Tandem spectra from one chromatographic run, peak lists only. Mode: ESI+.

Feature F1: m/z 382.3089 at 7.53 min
117.0680 3
133.0608 2
136.1186 2
143.0836 5
159.1139 14
173.1303 11
174.1349 3
180.1429 2
185.1323 3
197.1293 2
223.1405 2
224.1480 2
225.1595 3
255.2036 2
300.2305 39
301.2385 12
367.3457 2
382.3104 100

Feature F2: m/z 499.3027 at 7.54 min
119.0812 8
125.0930 7
146.1558 6
163.1027 6
165.0827 14
165.1173 5
166.0892 7
181.1180 17
182.1200 6
207.1048 6
208.1295 13
224.0527 6
234.1053 7
236.1224 22
336.3334 6
454.9621 7
461.3288 8
499.2999 100

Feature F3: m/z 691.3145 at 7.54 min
115.0847 30
116.0726 10
137.0681 35
145.9898 10
151.1513 8
164.0069 24
377.3140 17
378.2974 14
391.2967 8
392.2890 16
395.3222 45
549.4893 34
550.4894 25
569.4506 11
576.4595 12
674.4518 22
689.5338 24
691.3151 100

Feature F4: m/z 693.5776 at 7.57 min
109.1024 33
115.0870 49
137.0688 29
145.9984 51
164.0064 36
377.3162 49
378.3180 33
395.3296 44
413.3425 24
523.4763 33
549.4905 69
569.4523 39
570.4545 25
581.2463 100
633.4357 23
637.3108 51
690.5450 24
693.5818 25

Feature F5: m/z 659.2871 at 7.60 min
126.0301 3
143.0678 4
156.0920 4
184.0720 3
239.2282 3
251.2028 4
254.0930 4
279.1518 4
298.0698 3
335.2170 4
345.2151 3
391.1695 3
418.2987 3
619.4816 4
620.4726 4
638.2900 4
657.3904 3
659.2865 100

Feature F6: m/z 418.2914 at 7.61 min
131.0829 9
141.0890 8
165.0978 8
183.0615 6
187.0960 8
209.0921 9
262.0753 7
304.1532 6
306.1634 37
315.1560 5
331.7530 5
332.1426 5
357.1746 7
416.2711 7
418.2923 100

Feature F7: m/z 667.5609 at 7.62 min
113.0692 4
115.0846 100
116.0687 13
116.0876 7
133.0950 8
142.0251 9
159.0732 11
219.2082 5
237.2180 11
333.2872 17
351.2963 58
352.2830 40
353.2880 9
369.3080 45
370.3126 13
622.0290 7
652.4661 9
667.5579 43

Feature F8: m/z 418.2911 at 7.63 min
141.0549 6
208.1295 4
286.0422 5
306.1324 3
306.1677 27
307.1446 6
309.1104 4
313.2676 4
316.0824 7
329.0160 6
362.2242 3
363.2227 5
416.2882 4
418.2917 100

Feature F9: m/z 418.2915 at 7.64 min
116.9471 4
138.0463 3
159.0855 6
183.1199 3
187.1453 5
198.8574 3
240.9214 3
245.0983 3
283.2670 2
304.1466 4
305.1528 2
306.1654 19
307.1678 11
313.0832 3
346.1373 3
418.2925 100

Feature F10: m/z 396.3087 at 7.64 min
109.0988 31
136.1107 100
150.0905 56
156.1031 36
164.0696 16
164.1047 65
167.1098 18
168.0988 16
182.1164 42
183.1018 15
183.1201 14
190.0851 14
190.9435 16
192.0980 12
197.9302 13
210.1138 23
211.1222 25
228.1188 20

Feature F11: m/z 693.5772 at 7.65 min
110.1035 16
115.0847 100
116.0909 13
164.0074 25
237.2204 13
377.3168 41
378.3067 28
395.2862 12
395.3275 56
413.3432 18
524.4798 14
549.4882 27
550.4966 26
551.5008 15
576.4711 14
622.0305 13
690.5446 31
693.5833 32

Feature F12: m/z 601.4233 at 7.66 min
159.1329 21
175.1346 24
176.1348 20
219.1407 26
233.1722 51
313.2019 39
331.2070 47
371.2330 23
389.2416 78
391.2473 30
409.2678 27
447.2922 100
491.2624 32
505.3289 76
506.3423 20
522.3986 23
543.3773 34
576.3807 24

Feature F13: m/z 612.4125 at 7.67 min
149.0262 3
200.0942 3
231.9755 3
263.1418 3
273.1256 4
280.1597 3
349.2164 3
395.0580 4
435.4491 3
437.0059 4
447.2797 7
487.3133 3
506.3445 3
512.3585 3
554.4222 3
555.3507 3
563.3790 5
612.4136 100

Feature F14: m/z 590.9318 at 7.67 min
115.0700 30
117.0874 54
150.1313 21
157.1208 34
176.1313 28
189.1350 31
197.7785 21
216.1559 19
222.8845 19
249.1254 27
476.1448 20
478.2399 27
502.3201 17
530.3461 100
531.3387 28
532.3500 20
588.3572 23
588.5394 19

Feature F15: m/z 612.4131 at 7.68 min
117.0894 7
181.0843 3
186.1192 4
233.1807 4
240.1266 3
283.2596 13
289.2191 3
331.2093 4
353.2206 3
389.2421 4
390.2216 4
407.9733 3
445.2723 4
448.2847 5
505.3306 5
507.3872 3
545.3627 5
612.4135 100

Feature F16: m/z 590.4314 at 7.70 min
116.0774 48
117.0901 52
157.1247 100
175.1265 64
215.1704 61
231.1551 44
262.1355 37
279.1527 36
280.1482 40
281.1492 46
291.2178 61
320.1755 40
356.1913 44
468.3420 42
531.3373 41
587.4149 81
588.3372 78
588.4113 65

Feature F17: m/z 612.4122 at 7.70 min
117.0891 3
165.0577 3
207.1037 4
248.1330 3
268.2330 3
269.1236 3
281.3044 3
309.0935 3
333.2711 4
364.3188 3
389.2575 6
497.2677 3
505.3382 14
507.4411 3
513.2682 3
533.3053 3
610.3434 3
612.4162 100

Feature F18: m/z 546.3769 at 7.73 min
149.0954 13
167.9852 13
171.8621 11
179.0704 15
217.1262 14
249.0794 11
314.1594 12
322.1214 20
331.2201 10
333.1973 14
347.1899 13
391.9642 12
417.2332 15
434.2461 42
478.9913 11
487.2999 12
543.3901 16
546.3795 100

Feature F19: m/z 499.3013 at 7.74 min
107.0448 1
117.0666 2
144.0633 1
147.1369 1
149.0547 2
197.0827 1
203.1759 1
207.1182 2
208.1320 2
227.0310 1
290.3446 1
335.2146 11
336.2248 2
390.2326 1
442.2917 2
442.8046 1
494.0195 1
499.3027 100

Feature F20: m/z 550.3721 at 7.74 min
190.1251 19
217.1210 62
234.1423 18
235.1291 37
239.1464 35
258.1451 34
259.1443 16
266.9998 15
276.1595 100
277.1609 20
285.0099 19
322.1502 17
336.1513 17
337.1932 36
378.2245 38
392.2326 25
434.2967 17
550.3661 28

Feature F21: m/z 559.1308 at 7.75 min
207.0262 10
223.0652 10
224.0702 14
225.0584 16
282.0599 10
283.0514 14
285.0082 13
287.0098 10
294.0889 9
299.0610 16
301.0674 9
301.2140 18
323.2101 15
355.0785 9
357.1369 9
410.9362 12
429.3365 9
559.1324 100

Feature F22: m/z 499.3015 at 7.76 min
152.0126 5
168.1617 8
197.0760 8
198.0832 8
198.8574 5
217.1970 5
226.9468 5
236.1162 5
282.1857 7
283.0437 5
284.2228 6
303.2509 5
387.2340 4
388.2455 4
389.2204 3
414.8067 4
442.2911 7
499.2995 100

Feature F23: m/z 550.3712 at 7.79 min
171.1230 12
189.1214 13
190.1186 35
207.2082 12
217.1236 17
235.1397 12
240.0527 13
256.2583 15
258.1445 52
273.1929 15
276.1555 100
302.1520 14
304.1476 24
322.1602 17
365.1854 18
378.2308 24
547.3517 16
550.3791 54

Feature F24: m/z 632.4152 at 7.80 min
107.0900 11
234.1488 18
309.1524 11
309.2857 11
327.2229 30
387.1447 11
458.2785 9
460.2581 18
461.2725 12
505.3316 9
520.2858 43
572.3904 35
573.4062 16
629.4133 12
630.3810 10
630.4063 9
630.4377 10
632.4138 100

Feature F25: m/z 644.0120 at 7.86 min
115.0860 15
226.1831 6
237.2005 6
271.1312 5
287.1786 5
308.1551 5
324.2374 6
346.2674 5
349.1139 5
363.2626 5
393.3249 5
435.2840 5
478.7891 6
531.4346 6
617.3945 5
641.4338 100
641.9345 91
642.4378 43

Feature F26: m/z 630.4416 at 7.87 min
157.1190 36
175.1345 35
218.0101 27
233.1740 98
308.1384 34
331.2083 27
345.2241 23
349.2607 33
371.2418 27
389.2440 68
447.2899 100
448.3053 73
479.2655 29
505.3372 50
506.3438 23
545.3630 25
563.3797 36
622.4254 43

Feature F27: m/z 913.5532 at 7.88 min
111.0425 14
129.0526 53
147.0604 10
211.1313 100
212.1364 16
229.1438 73
230.1406 21
311.2237 30
321.1750 9
339.1804 28
340.1837 12
357.1898 16
439.2633 29
440.2713 29
457.2820 49
458.2791 10
685.4171 9
711.5182 10

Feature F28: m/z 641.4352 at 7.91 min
115.0867 3
117.0869 9
153.0122 3
157.0970 3
157.1182 4
238.1174 3
251.1509 3
292.1352 4
305.2269 3
306.2678 3
351.2964 4
352.3026 6
369.3076 5
389.2485 5
409.2305 3
447.3005 4
639.2605 3
641.4312 100

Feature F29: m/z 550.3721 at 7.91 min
175.1107 34
176.1009 16
184.0413 14
185.0901 13
205.1817 13
217.0670 14
217.1224 23
235.1251 30
236.1403 14
304.1477 26
304.1860 13
322.1573 100
332.2361 14
348.1392 14
360.2194 26
378.2246 50
388.2752 32
490.3452 22

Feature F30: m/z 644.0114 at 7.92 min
115.0872 9
121.0106 5
177.1381 6
235.1355 6
267.1199 6
280.1764 5
311.2928 4
515.2891 4
533.3521 5
590.5899 6
640.3950 5
640.9261 5
641.4355 80
641.9380 100
642.4362 53

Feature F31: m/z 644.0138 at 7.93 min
121.0965 8
219.2214 9
259.2075 8
265.1060 8
277.1249 9
281.1775 10
298.1435 11
322.1299 10
346.2480 9
347.2111 10
352.2872 9
367.1413 9
546.9669 9
640.9544 10
641.4323 100
641.9357 90
642.0511 9
642.4358 40

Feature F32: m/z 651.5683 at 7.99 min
109.0939 16
115.0822 100
116.0665 24
126.0298 20
132.0549 15
133.0965 15
135.1129 16
219.2110 39
233.2108 16
254.2477 24
267.0782 20
335.2130 15
351.3004 52
352.3005 23
369.3141 20
397.3426 21
633.5625 17
651.5750 24

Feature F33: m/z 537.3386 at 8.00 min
124.0408 9
149.0988 12
166.1279 9
185.0699 10
196.0565 9
207.2101 11
208.1414 9
211.0577 11
213.0738 39
223.0537 9
236.1362 16
249.1156 10
254.1349 10
311.2917 19
475.3103 11
477.3187 12
535.3201 21
537.3400 100

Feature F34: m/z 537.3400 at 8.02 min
121.0674 14
163.0933 13
167.0685 21
176.1104 12
190.1667 11
203.1749 14
213.0725 39
250.1324 18
294.1899 15
321.1543 11
365.2027 18
419.2351 14
422.7700 12
423.1956 48
425.2260 30
477.3165 56
535.3226 26
537.3381 100

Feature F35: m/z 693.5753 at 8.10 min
115.0843 33
116.0658 14
133.0936 10
159.0698 7
263.2330 9
359.3028 8
377.3138 27
378.3008 24
379.3078 8
395.3220 41
523.4702 9
549.4872 42
550.4933 22
551.4902 10
690.5514 13
691.4160 100
691.5485 9
693.5717 41

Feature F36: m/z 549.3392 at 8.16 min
95.0514 12
139.0742 53
167.0690 62
183.0640 40
184.8866 12
185.0779 100
186.0844 16
225.0702 13
265.0739 12
267.0866 12
378.1953 12
379.2133 16
380.2173 14
437.2131 31
439.2278 40
491.3318 89
492.3335 22
549.3409 81

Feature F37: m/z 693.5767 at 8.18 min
115.0839 100
116.0674 26
116.0920 14
133.0944 14
137.0647 17
332.2979 13
359.3048 24
377.3122 62
378.3076 55
379.3021 28
395.3289 90
396.3291 13
413.3316 17
549.4819 79
550.4899 33
551.4905 31
690.5307 16
693.5734 75

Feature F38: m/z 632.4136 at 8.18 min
118.1235 8
124.0507 6
169.0439 7
193.0918 6
211.0936 11
262.1341 20
266.1363 9
293.1731 15
308.1424 12
326.1537 9
433.2526 7
460.2610 12
518.2645 7
520.2913 9
570.3752 8
572.3879 26
573.4036 17
632.4125 100

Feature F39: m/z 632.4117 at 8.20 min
123.0437 6
124.0623 7
211.0954 15
234.1478 6
244.1288 10
262.1337 8
290.1429 11
293.1701 19
294.1796 8
308.1626 8
460.2664 24
463.2956 7
474.2777 6
520.2799 6
572.3882 31
573.3891 8
630.4086 17
632.4085 100

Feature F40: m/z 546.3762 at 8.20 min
121.0651 6
125.0886 6
139.0772 5
165.0540 6
183.0728 8
195.1049 7
234.1459 6
366.2039 5
434.2478 27
435.2513 9
489.3144 10
490.3055 6
490.3460 5
543.4216 20
543.4650 6
544.3511 18
544.4290 14
546.3775 100

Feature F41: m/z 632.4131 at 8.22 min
121.1050 17
166.0647 12
182.9815 11
188.1408 17
211.0964 15
244.1408 21
274.1353 14
284.1437 11
308.1487 14
344.1682 14
520.2864 23
569.4222 12
572.3937 24
573.3943 19
602.3943 11
630.3994 45
630.5083 13
632.4208 100

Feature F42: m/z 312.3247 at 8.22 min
97.0986 16
116.0948 16
145.0628 10
184.8849 12
191.9841 18
224.1410 11
226.8759 15
228.2367 6
247.1062 19
256.2627 11
310.3002 12
312.3220 100

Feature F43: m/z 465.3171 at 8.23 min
137.0457 11
293.1699 14
351.0528 7
351.1549 4
353.1965 37
353.9989 5
354.1964 8
379.2466 7
405.3002 6
406.2978 6
407.2506 9
408.2393 8
463.3010 88
465.3145 100

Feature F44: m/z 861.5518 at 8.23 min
149.0667 7
201.0876 8
242.1334 6
309.1378 6
415.1754 100
416.1775 36
471.2395 50
472.2394 15
527.3068 41
528.3032 44
563.2229 19
581.2369 14
583.3754 12
590.4305 7
619.2910 16
731.4111 19
787.4639 6
861.5643 6

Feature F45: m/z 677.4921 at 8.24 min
108.0860 21
117.0885 29
157.1184 30
175.1315 59
233.1760 16
234.1840 17
249.1370 17
351.3096 38
375.2532 18
406.1851 25
548.4062 24
615.3798 28
615.5298 17
617.4057 22
618.4052 19
674.4650 100
675.4089 20
675.4648 54

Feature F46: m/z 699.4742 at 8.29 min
109.0999 6
116.0885 5
117.0874 5
160.0770 5
175.1364 4
226.0503 4
330.1473 5
331.2014 6
377.2059 5
447.2914 6
506.3471 4
525.4809 6
561.5091 5
602.5309 5
696.2975 5
696.6056 7
697.5921 9
699.4776 100

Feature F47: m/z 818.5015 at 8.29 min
104.9978 9
286.1903 18
309.1289 9
332.1860 30
333.1935 9
350.2015 10
355.1775 10
392.2063 9
410.2016 9
506.2740 11
563.3444 9
575.5115 22
646.3541 14
682.2880 9
757.4778 10
758.4866 32
759.5099 11
818.5063 100

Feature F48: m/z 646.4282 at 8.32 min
110.0705 6
207.1357 10
223.0946 10
234.1476 29
260.1190 13
262.1421 16
263.1432 7
280.1530 22
281.1578 7
362.1552 10
391.2296 6
472.2682 10
474.2853 19
534.3099 16
535.2988 9
586.4136 24
644.4181 15
646.4285 100

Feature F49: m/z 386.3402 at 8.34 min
109.0989 4
111.1026 7
122.0982 5
137.0894 6
163.1462 3
169.1497 4
205.1164 4
225.0378 4
256.2585 10
269.2315 4
287.2373 14
295.1793 3
304.2584 11
384.3299 8
386.3358 100

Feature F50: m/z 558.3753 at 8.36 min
163.1178 32
216.0975 50
234.1059 51
236.1284 58
254.1352 93
274.1039 22
290.1316 28
305.1665 34
316.1194 23
334.1239 48
388.2481 41
446.2423 99
447.2533 36
448.2659 100
449.2732 24
500.3699 88
501.3786 49
558.3808 98

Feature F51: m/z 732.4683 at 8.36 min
260.1638 7
270.1411 8
280.1626 7
288.1601 7
294.2794 6
306.1722 9
324.1813 6
560.3130 8
589.5301 10
590.5067 7
591.5256 19
593.5084 9
612.3869 6
672.4463 27
673.4558 14
728.9999 14
730.5048 6
732.4657 100

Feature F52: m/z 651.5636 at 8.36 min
115.0856 100
237.2153 30
267.1244 20
284.1487 68
316.1111 23
351.2925 40
352.2982 18
353.2834 29
369.3059 23
370.3134 26
396.2705 32
398.3349 18
568.4211 23
590.4038 53
591.4024 31
592.4016 33
648.4347 57
649.4355 29

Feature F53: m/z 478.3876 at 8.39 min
137.0561 17
141.0717 21
148.1079 18
153.0480 24
155.0661 100
162.1191 26
163.1076 22
172.1134 22
173.0927 16
190.1167 43
199.9735 24
208.1310 73
236.1263 28
305.1646 17
306.1855 21
365.1906 16
366.1786 15
419.3037 28

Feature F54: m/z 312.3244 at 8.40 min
102.0904 7
116.1009 12
157.1414 11
164.8695 4
165.8668 10
201.2071 8
241.1323 8
243.1017 4
257.1834 6
268.2952 6
310.3133 8
312.3211 100

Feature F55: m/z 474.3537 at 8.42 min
110.0650 2
110.9710 3
137.1052 3
150.0617 2
153.0089 3
157.9875 2
178.1272 2
207.1028 2
250.0981 4
252.1033 3
323.0696 2
362.1065 2
362.2244 23
363.2254 6
413.9764 2
417.2375 2
471.3243 3
474.3507 100

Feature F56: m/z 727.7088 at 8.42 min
100.1062 5
139.1116 5
188.1198 5
236.1394 6
301.1499 9
339.2933 7
361.2118 17
362.2211 9
364.3520 100
365.3579 18
366.3540 5
388.2454 8
389.2567 10
413.2601 6
560.3800 14
561.3854 7
563.3649 7
589.5201 10

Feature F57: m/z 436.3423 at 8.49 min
149.0202 100
149.0506 15
156.1348 15
173.1391 23
224.0420 13
247.0174 7
271.1476 11
333.1693 10
390.3578 5
395.3205 12
434.3894 16

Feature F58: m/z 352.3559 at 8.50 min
270.2759 100
271.2801 16
352.3543 14

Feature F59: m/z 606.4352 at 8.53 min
150.0943 12
177.0847 17
201.1264 18
215.1219 14
217.1202 35
245.1185 18
258.1518 53
276.1569 100
277.1651 29
322.1648 74
336.1800 49
337.1877 17
364.1738 18
434.2925 19
435.2955 13
495.3133 14
604.4189 21
606.4294 34

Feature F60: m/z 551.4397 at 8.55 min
100.0694 12
179.1176 23
180.1029 15
197.1248 23
198.1307 16
225.1233 100
243.1305 53
244.1263 12
280.2604 13
309.2491 20
324.1403 10
337.2494 41
338.2510 25
355.2608 43
356.2626 25
439.3141 21
467.3898 42
468.3952 27

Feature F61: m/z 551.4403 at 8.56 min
95.0845 18
151.1134 16
179.0925 15
179.1156 37
197.1302 21
225.1214 100
243.1338 59
244.1361 24
244.1775 15
279.1350 28
293.2353 20
337.2558 37
355.1939 19
355.2633 53
404.3151 15
467.3815 58
468.3948 23
493.2563 15

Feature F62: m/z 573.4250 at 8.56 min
177.0874 68
195.0656 39
221.0497 44
224.0382 33
242.0818 36
247.1297 35
248.0853 92
254.1015 39
267.1519 33
311.2137 36
316.2253 33
331.2305 69
359.2277 38
381.2533 36
393.1328 35
409.7265 33
461.2871 100
462.2911 43

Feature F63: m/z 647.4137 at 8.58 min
98.0647 11
115.0842 10
179.1123 10
217.0727 9
235.1304 31
263.1239 12
281.1377 27
299.1459 10
369.3047 21
390.2657 11
393.3230 11
428.2707 10
475.2701 12
587.3897 10
644.5487 13
645.4369 12
645.4896 74
647.4112 100

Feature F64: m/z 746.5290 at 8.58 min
117.0866 30
157.0989 25
165.1713 13
175.1308 37
186.1207 11
194.9950 12
282.0596 10
283.1120 14
339.1753 20
389.2533 12
447.3135 16
505.3312 14
603.5376 100
604.5448 38
605.5516 26
664.4612 10
685.4577 18
744.4800 17

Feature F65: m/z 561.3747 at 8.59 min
121.1011 20
173.0676 18
199.0430 23
211.0867 15
223.0601 18
237.1119 42
241.0784 15
285.2347 18
362.2223 17
377.1840 20
449.3257 16
450.2473 15
501.3693 18
558.3823 15
558.4368 48
558.4733 24
559.3890 16
561.3718 100

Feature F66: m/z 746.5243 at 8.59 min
117.0877 19
157.1008 15
175.1300 37
283.1176 17
284.1261 16
331.2016 15
389.2505 24
447.2949 20
505.3327 40
563.3734 27
579.3761 18
603.5368 100
604.5405 53
605.5429 24
606.5590 19
621.4152 21
679.4594 18
744.4493 18

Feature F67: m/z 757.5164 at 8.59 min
115.0734 10
131.8714 5
155.0071 5
159.1623 4
184.0678 8
229.0540 4
297.1238 5
358.2437 4
447.3012 7
462.2883 6
504.7608 5
575.4923 6
590.4678 5
617.5126 5
619.5275 9
669.4221 5
755.5327 11
757.5170 100

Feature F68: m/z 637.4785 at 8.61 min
139.1364 25
223.1402 42
251.1410 64
269.1514 47
307.2058 25
311.1595 43
335.1928 58
353.2080 35
381.2733 100
382.2691 40
423.2866 58
465.3396 65
466.3444 28
525.3593 38
553.4233 42
554.4337 30
577.4444 29
637.4710 43

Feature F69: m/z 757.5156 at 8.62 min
115.0767 5
184.0760 8
194.9987 10
232.1431 5
288.1581 4
293.1620 4
295.0839 4
320.1339 6
323.9869 4
447.2863 5
480.2429 4
496.3185 4
585.4819 4
617.5591 8
619.5225 7
680.4442 4
754.5187 4
757.5134 100

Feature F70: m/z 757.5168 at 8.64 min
115.0736 7
185.9879 6
231.1565 6
269.1450 5
277.2160 6
284.8072 6
305.1025 7
325.2927 5
371.2078 6
389.2440 6
413.2705 6
447.2860 8
575.4980 7
619.5236 20
620.5240 6
621.4147 6
696.5150 6
757.5167 100

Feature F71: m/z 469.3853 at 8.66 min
167.0698 2
176.1471 2
255.2473 2
268.0392 2
302.9138 2
347.8007 2
361.0324 1
422.3441 1
466.4324 2
469.3870 100

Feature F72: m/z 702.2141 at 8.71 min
121.0967 22
149.0447 15
223.0614 36
266.9917 16
267.0866 26
267.9856 14
281.0529 27
285.0116 31
298.0791 14
355.0326 17
355.0669 65
356.0737 14
357.0728 15
371.2359 23
372.0871 24
563.5013 100
564.5129 29
698.9402 15

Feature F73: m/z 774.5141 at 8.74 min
110.0687 5
135.1102 5
234.1354 5
287.1519 7
288.1609 7
316.1544 5
334.1605 20
406.2361 5
505.3319 6
545.3528 6
602.3795 7
712.4691 6
713.4698 5
714.4940 19
715.4813 6
737.4988 5
772.5045 20
774.5167 100

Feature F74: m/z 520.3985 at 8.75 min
149.0948 11
190.1198 9
191.1052 23
208.1305 7
209.1186 7
232.1280 7
250.1404 100
251.1479 8
278.1361 22
296.1461 27
362.2686 4
408.2730 9
520.3951 36

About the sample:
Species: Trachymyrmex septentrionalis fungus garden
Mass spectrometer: maXis
Sample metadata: material: fungus garden; extract: DCM:MeOH 2:1; method: C18 UHPLC, maXis Q-TOF ESI
Study: 20180213 NSF FGA metadata MassIVE
Tags: Fungus-growing Ants, Trachymyrmex septentrionalis
